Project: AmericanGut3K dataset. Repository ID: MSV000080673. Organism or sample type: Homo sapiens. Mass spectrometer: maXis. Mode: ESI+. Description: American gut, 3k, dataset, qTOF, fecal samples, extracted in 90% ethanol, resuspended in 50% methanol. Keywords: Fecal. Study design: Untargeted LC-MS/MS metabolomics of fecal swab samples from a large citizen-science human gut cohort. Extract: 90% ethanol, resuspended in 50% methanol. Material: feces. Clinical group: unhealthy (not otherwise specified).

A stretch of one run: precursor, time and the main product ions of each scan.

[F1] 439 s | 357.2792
{"peakList": {"83.087": 9, "86.095": 10, "91.057": 11, "93.070": 9, "95.084": 14, "106.084": 9, "107.081": 11, "118.087": 13, "123.105": 10, "129.069": 11, "131.088": 9, "133.101": 9, "139.150": 9, "149.132": 12, "153.093": 14, "163.150": 16, "175.144": 9, "179.103": 9, "181.075": 13, "193.126": 14, "201.166": 16, "207.146": 12, "230.925": 15, "235.246": 9, "243.211": 12, "247.172": 16, "247.238": 16, "251.202": 10, "261.181": 15, "275.207": 12, "309.265": 9, "310.307": 20, "331.296": 12, "336.140": 10, "355.275": 17, "357.279": 100}}

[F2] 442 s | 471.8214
{"peakList": {"85.101": 40, "87.044": 75, "89.059": 47, "98.982": 34, "99.116": 36, "103.036": 29, "105.069": 30, "107.087": 29, "121.099": 42, "124.084": 38, "130.047": 31, "131.037": 28, "131.064": 28, "133.090": 28, "135.114": 34, "142.160": 31, "147.064": 37, "191.101": 31, "195.092": 36, "199.092": 29, "210.118": 71, "221.135": 100, "260.214": 43, "261.132": 46, "279.156": 40, "315.243": 39, "337.217": 38, "385.268": 30, "395.315": 29, "407.318": 54, "452.329": 36, "455.357": 39, "463.293": 31, "469.348": 44, "469.388": 43, "470.307": 44}}

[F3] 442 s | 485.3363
{"peakList": {"85.104": 38, "86.106": 42, "89.063": 37, "111.115": 34, "116.086": 46, "123.120": 43, "131.059": 42, "133.085": 100, "135.111": 34, "141.162": 39, "144.077": 37, "147.066": 33, "149.135": 41, "151.062": 39, "155.124": 37, "177.115": 38, "183.115": 34, "188.103": 44, "195.093": 99, "195.124": 48, "206.111": 34, "207.126": 35, "210.116": 41, "227.167": 37, "232.131": 41, "245.309": 65, "293.221": 46, "323.242": 33, "335.698": 41, "427.346": 63, "428.332": 37, "478.328": 77, "483.186": 37, "483.371": 76, "483.407": 39, "483.723": 46}}

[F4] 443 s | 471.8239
{"peakList": {"87.045": 58, "95.086": 81, "127.147": 52, "133.088": 71, "135.084": 56, "135.114": 52, "147.114": 60, "166.094": 54, "171.136": 65, "173.081": 60, "177.121": 67, "178.117": 58, "183.106": 60, "188.073": 100, "196.123": 52, "225.086": 60, "227.050": 73, "231.142": 56, "239.149": 75, "244.043": 52, "278.735": 60, "283.266": 85, "290.304": 50, "293.179": 50, "315.164": 62, "358.204": 60, "359.265": 67, "398.321": 58, "404.749": 62, "419.323": 52, "430.518": 75, "448.650": 52, "463.322": 83, "463.809": 52, "468.812": 83}}

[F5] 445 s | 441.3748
{"peakList": {"83.088": 24, "85.072": 12, "95.087": 13, "100.991": 12, "105.045": 13, "124.122": 14, "133.103": 19, "134.104": 22, "163.149": 12, "177.165": 24, "201.161": 30, "203.180": 14, "219.174": 13, "229.191": 16, "259.243": 13, "261.224": 15, "261.254": 12, "263.159": 11, "279.286": 12, "280.281": 11, "301.165": 13, "321.279": 21, "323.257": 11, "324.208": 13, "328.244": 11, "336.189": 13, "363.285": 11, "399.355": 11, "407.290": 11, "426.283": 12, "438.298": 26, "438.496": 15, "439.226": 20, "439.328": 19, "439.360": 23, "441.373": 100}}

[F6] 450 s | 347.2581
{"peakList": {"88.078": 7, "121.074": 10, "123.079": 8, "135.083": 11, "162.099": 5, "165.169": 5, "169.107": 5, "175.145": 6, "185.128": 5, "223.204": 8, "233.163": 5, "247.208": 13, "248.216": 5, "263.117": 8, "267.200": 6, "273.221": 10, "275.184": 9, "289.216": 6, "289.249": 9, "293.205": 7, "329.243": 8, "329.294": 6, "331.243": 5, "333.196": 5, "347.257": 100}}

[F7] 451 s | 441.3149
{"peakList": {"81.070": 3, "93.065": 3, "95.084": 5, "133.102": 4, "135.122": 6, "142.078": 3, "144.105": 6, "149.105": 2, "152.150": 2, "159.081": 3, "165.092": 3, "173.131": 4, "174.157": 3, "175.114": 5, "179.139": 4, "191.179": 3, "215.145": 2, "230.166": 3, "245.220": 2, "262.254": 3, "298.170": 5, "320.305": 3, "355.302": 2, "381.348": 5, "382.320": 3, "383.323": 3, "385.307": 3, "393.329": 2, "405.359": 3, "423.356": 3, "425.371": 3, "438.278": 4, "439.287": 2, "439.325": 3, "439.795": 3, "441.319": 100}}

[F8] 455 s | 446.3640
{"peakList": {"86.096": 49, "116.061": 5, "132.101": 100, "133.084": 12, "133.104": 8, "149.091": 5, "151.061": 5, "151.073": 7, "161.134": 7, "163.152": 5, "165.090": 12, "165.168": 4, "166.100": 7, "171.117": 5, "177.115": 5, "177.163": 5, "191.183": 7, "201.130": 6, "205.120": 12, "239.148": 8, "246.179": 5, "287.205": 12, "307.253": 5, "315.266": 15, "316.272": 5, "325.997": 7, "330.186": 5, "383.180": 5, "400.357": 8, "427.348": 12, "427.386": 5, "428.334": 5, "443.328": 6, "444.313": 7, "444.376": 5, "446.363": 32}}

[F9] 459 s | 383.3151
{"peakList": {"109.064": 4, "123.116": 3, "128.108": 3, "138.099": 4, "145.084": 2, "149.135": 3, "165.125": 3, "179.086": 3, "179.188": 4, "181.157": 3, "191.180": 5, "193.158": 3, "213.162": 3, "213.187": 3, "225.139": 3, "233.208": 2, "241.231": 2, "251.164": 3, "253.194": 2, "283.237": 2, "303.301": 2, "321.284": 3, "321.315": 3, "325.217": 3, "338.276": 2, "338.340": 40, "339.349": 8, "363.292": 2, "365.292": 4, "367.342": 4, "381.165": 2, "381.279": 5, "381.335": 2, "383.313": 100}}

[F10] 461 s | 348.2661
{"peakList": {"93.073": 2, "95.085": 5, "107.085": 2, "109.067": 2, "122.062": 2, "123.082": 18, "123.117": 2, "131.084": 3, "135.081": 46, "136.084": 4, "139.019": 3, "147.118": 3, "148.090": 5, "149.097": 8, "151.103": 4, "155.959": 2, "161.103": 2, "163.106": 3, "164.120": 2, "175.149": 5, "177.128": 77, "178.133": 8, "179.146": 15, "205.160": 14, "251.079": 2, "274.710": 2, "280.208": 4, "289.251": 4, "291.196": 4, "293.212": 14, "319.227": 67, "320.227": 11, "321.226": 5, "330.170": 3, "332.257": 3, "348.267": 100}}

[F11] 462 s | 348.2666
{"peakList": {"81.072": 3, "93.071": 3, "117.069": 4, "121.101": 5, "123.081": 9, "131.085": 3, "133.066": 2, "135.082": 49, "137.096": 3, "149.097": 18, "151.115": 3, "152.115": 3, "163.112": 3, "177.128": 100, "178.131": 9, "179.145": 12, "193.159": 3, "205.161": 18, "206.162": 5, "280.209": 3, "291.195": 8, "293.213": 5, "305.208": 3, "319.181": 3, "319.227": 89, "320.231": 20, "348.267": 100}}

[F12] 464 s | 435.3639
{"peakList": {"81.070": 7, "98.914": 5, "98.985": 100, "100.982": 5, "109.108": 4, "116.995": 9, "118.062": 3, "118.084": 13, "135.118": 3, "137.137": 5, "159.115": 3, "195.145": 2, "196.989": 5, "212.147": 3, "267.173": 2, "268.174": 2, "279.139": 3, "279.227": 8, "280.227": 3, "315.303": 2, "359.902": 3, "373.265": 3, "373.312": 4, "388.378": 3, "406.323": 2, "416.294": 3, "419.318": 3, "433.279": 3}}

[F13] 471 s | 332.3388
{"peakList": {"91.055": 56, "117.063": 18, "131.083": 19, "134.099": 22, "139.043": 18, "171.120": 25, "173.140": 18, "205.159": 25, "227.201": 18, "231.210": 19, "239.244": 34, "240.270": 100, "252.970": 28, "268.961": 17, "295.219": 16, "297.207": 21}}

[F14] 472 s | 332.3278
{"peakList": {"91.056": 4, "92.058": 4, "105.075": 8, "118.078": 4, "122.098": 6, "165.099": 5, "176.112": 6, "193.085": 4, "193.103": 4, "232.127": 4, "240.237": 3, "240.268": 16, "249.191": 3, "261.215": 5, "271.246": 4, "279.225": 5, "293.277": 5, "305.362": 7, "311.382": 3, "313.236": 3, "328.044": 4, "330.169": 5, "332.331": 100}}

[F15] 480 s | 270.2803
{"peakList": {"83.084": 5, "109.065": 5, "240.122": 8, "242.103": 6, "270.277": 100}}

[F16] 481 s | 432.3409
{"peakList": {"85.102": 7, "98.986": 100, "110.105": 5, "116.997": 6, "118.999": 5, "120.080": 15, "121.089": 7, "138.056": 4, "165.091": 7, "166.052": 22, "166.084": 28, "167.050": 5, "191.067": 4, "196.980": 5, "198.986": 5, "207.105": 5, "214.015": 7, "267.171": 7, "272.201": 7, "273.244": 4, "279.125": 5, "311.297": 15, "325.109": 4, "337.290": 5, "347.296": 6, "369.274": 5, "385.349": 7, "387.309": 4, "394.347": 5, "417.338": 4}}

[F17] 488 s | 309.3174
{"peakList": {"85.103": 8, "97.101": 8, "99.083": 6, "121.102": 8, "165.126": 5, "178.125": 7, "186.151": 5, "218.868": 5, "227.191": 6, "239.236": 5, "291.300": 7, "292.299": 6, "309.317": 100}}

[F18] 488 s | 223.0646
{"peakList": {"86.094": 25, "98.056": 24, "109.102": 25, "119.004": 21, "138.968": 22, "155.975": 35, "156.982": 38, "177.963": 35, "191.000": 68, "192.005": 27, "200.974": 55, "207.032": 55, "209.016": 100}}

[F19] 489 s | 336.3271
{"peakList": {"97.104": 4, "98.059": 15, "113.083": 8, "126.099": 4, "137.123": 5, "155.062": 5, "156.143": 4, "163.099": 3, "226.215": 4, "266.224": 3, "308.294": 3, "308.893": 5, "321.248": 4, "334.283": 6, "336.329": 100}}

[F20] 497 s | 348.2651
{"peakList": {"95.082": 7, "111.048": 6, "119.085": 5, "135.079": 7, "135.114": 9, "138.102": 7, "142.075": 5, "147.123": 7, "148.086": 6, "149.096": 60, "151.106": 6, "153.115": 5, "163.114": 5, "177.128": 36, "178.128": 7, "179.140": 28, "180.143": 7, "205.153": 5, "229.195": 7, "245.193": 5, "275.236": 5, "278.223": 6, "293.213": 22, "304.148": 10, "313.230": 5, "319.218": 10, "320.231": 5, "328.702": 7, "329.241": 7, "332.263": 5, "348.266": 100}}

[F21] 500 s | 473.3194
{"peakList": {"79.055": 3, "98.985": 13, "119.927": 3, "121.014": 4, "121.101": 5, "124.992": 4, "149.129": 5, "173.043": 6, "179.147": 4, "203.088": 3, "205.104": 6, "215.170": 5, "222.219": 4, "249.070": 52, "259.074": 3, "267.185": 3, "289.157": 4, "299.234": 4, "305.135": 43, "331.149": 4, "347.299": 4, "361.193": 100, "362.199": 8, "363.196": 8, "364.171": 4, "389.286": 3, "397.210": 4, "403.231": 3, "417.256": 54, "418.256": 3, "419.253": 3, "452.370": 3, "470.367": 4, "471.327": 24, "473.316": 70}}

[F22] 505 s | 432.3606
{"peakList": {"81.068": 3, "98.985": 100, "99.117": 3, "113.132": 4, "119.088": 3, "123.115": 4, "135.083": 9, "151.079": 8, "152.084": 5, "153.061": 3, "163.110": 3, "163.130": 4, "164.040": 3, "164.083": 28, "177.080": 2, "179.190": 4, "189.094": 8, "190.097": 12, "191.108": 87, "191.147": 3, "192.113": 16, "196.998": 3, "203.105": 7, "214.009": 4, "214.985": 6, "230.195": 3, "260.209": 3, "267.090": 3, "269.288": 3, "413.349": 3, "414.352": 10, "415.354": 4, "429.360": 4, "430.286": 3, "430.341": 4, "432.362": 62}}

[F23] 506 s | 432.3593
{"peakList": {"95.086": 4, "95.930": 2, "97.103": 6, "98.984": 100, "116.994": 14, "131.086": 3, "140.130": 3, "149.094": 2, "151.044": 2, "151.075": 4, "153.088": 4, "158.085": 3, "163.113": 3, "164.082": 9, "165.086": 4, "166.096": 3, "167.073": 4, "173.093": 3, "178.082": 3, "179.999": 3, "189.093": 5, "190.098": 4, "191.107": 50, "194.998": 3, "198.993": 5, "201.092": 2, "203.108": 3, "214.989": 4, "231.142": 3, "259.076": 3, "263.096": 2, "267.173": 7, "341.677": 3, "415.353": 5, "429.318": 3, "432.365": 54}}

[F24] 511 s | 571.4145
{"peakList": {"81.030": 19, "87.043": 27, "105.078": 14, "115.112": 67, "117.026": 10, "117.092": 37, "128.074": 11, "147.104": 11, "173.156": 60, "174.158": 10, "185.115": 10, "185.136": 29, "214.159": 100, "231.199": 45, "233.176": 19, "241.203": 11, "249.206": 19, "272.199": 12, "284.300": 21, "289.235": 14, "302.315": 14, "330.237": 11, "331.230": 11, "347.290": 16, "359.267": 10, "369.259": 12, "371.242": 23, "427.327": 13, "429.279": 17, "503.358": 13, "532.561": 10, "568.558": 58, "569.403": 43, "569.443": 19, "569.486": 15, "569.577": 32}}

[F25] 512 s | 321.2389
{"peakList": {"89.062": 17, "105.073": 8, "109.107": 17, "110.105": 16, "135.080": 21, "137.096": 22, "149.130": 16, "151.112": 100, "160.107": 8, "179.141": 10, "180.144": 8, "193.128": 11, "218.202": 10, "259.202": 9, "285.227": 9, "303.239": 15, "319.219": 8, "319.268": 9}}

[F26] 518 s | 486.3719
{"peakList": {"81.036": 4, "86.082": 4, "117.068": 6, "133.086": 4, "151.111": 4, "169.203": 4, "172.015": 3, "179.142": 5, "193.159": 4, "199.104": 4, "201.126": 3, "216.111": 7, "229.123": 8, "230.126": 11, "231.125": 5, "233.181": 3, "244.139": 4, "271.172": 9, "290.059": 4, "303.156": 4, "313.220": 4, "313.267": 6, "315.151": 6, "315.234": 100, "316.235": 17, "317.247": 4, "321.245": 6, "333.277": 4, "344.224": 4, "363.309": 4, "369.215": 4, "371.227": 3, "405.341": 4, "425.334": 5, "464.717": 4, "466.380": 4}}

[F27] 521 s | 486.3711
{"peakList": {"93.017": 6, "111.047": 9, "135.084": 8, "137.135": 9, "151.095": 8, "173.127": 8, "175.150": 9, "183.114": 9, "196.110": 6, "201.128": 6, "229.124": 24, "239.145": 6, "242.130": 10, "244.063": 7, "287.202": 22, "307.270": 7, "313.279": 6, "314.276": 7, "316.165": 8, "321.244": 10, "322.232": 6, "327.247": 8, "341.249": 6, "349.273": 13, "377.193": 8, "428.309": 7, "429.241": 9, "429.305": 100, "430.306": 19, "444.328": 8, "457.329": 48, "458.328": 23, "467.405": 7, "483.382": 24, "484.387": 9, "486.371": 17}}

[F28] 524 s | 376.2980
{"peakList": {"85.065": 14, "90.071": 8, "95.084": 10, "111.080": 11, "123.075": 8, "133.058": 9, "133.083": 8, "135.081": 40, "136.082": 7, "149.097": 26, "149.125": 10, "155.064": 9, "163.146": 11, "177.129": 48, "178.130": 8, "179.144": 23, "197.131": 7, "205.092": 7, "205.158": 43, "235.159": 11, "259.120": 7, "269.212": 8, "275.207": 8, "292.244": 8, "293.231": 10, "301.216": 8, "319.231": 21, "321.265": 9, "339.265": 12, "347.261": 28, "348.258": 9, "358.061": 7, "358.242": 8, "361.273": 17, "374.369": 9, "376.299": 100}}

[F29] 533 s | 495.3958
{"peakList": {"83.086": 5, "86.104": 7, "98.986": 100, "103.039": 8, "117.095": 7, "145.084": 5, "155.012": 5, "175.130": 5, "187.037": 5, "195.108": 7, "253.139": 5, "261.230": 7, "267.177": 22, "317.668": 5, "353.269": 4, "365.168": 6, "435.365": 15, "436.363": 5, "447.316": 4, "454.309": 5, "457.338": 8, "477.338": 4, "493.396": 6, "493.550": 7}}

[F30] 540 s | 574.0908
{"peakList": {"79.052": 11, "81.032": 64, "95.086": 20, "98.070": 11, "99.080": 29, "101.099": 18, "117.092": 100, "133.088": 13, "147.120": 17, "163.115": 13, "175.132": 94, "186.124": 60, "189.111": 12, "197.119": 11, "215.147": 15, "233.173": 38, "234.165": 13, "255.157": 15, "259.844": 10, "291.211": 11, "293.210": 11, "307.259": 11, "311.952": 10, "322.744": 11, "324.294": 12, "358.279": 14, "372.231": 15, "415.358": 11, "429.276": 16, "443.312": 11, "484.681": 13, "505.348": 15, "527.349": 13, "541.478": 11, "559.457": 15, "563.394": 15}}
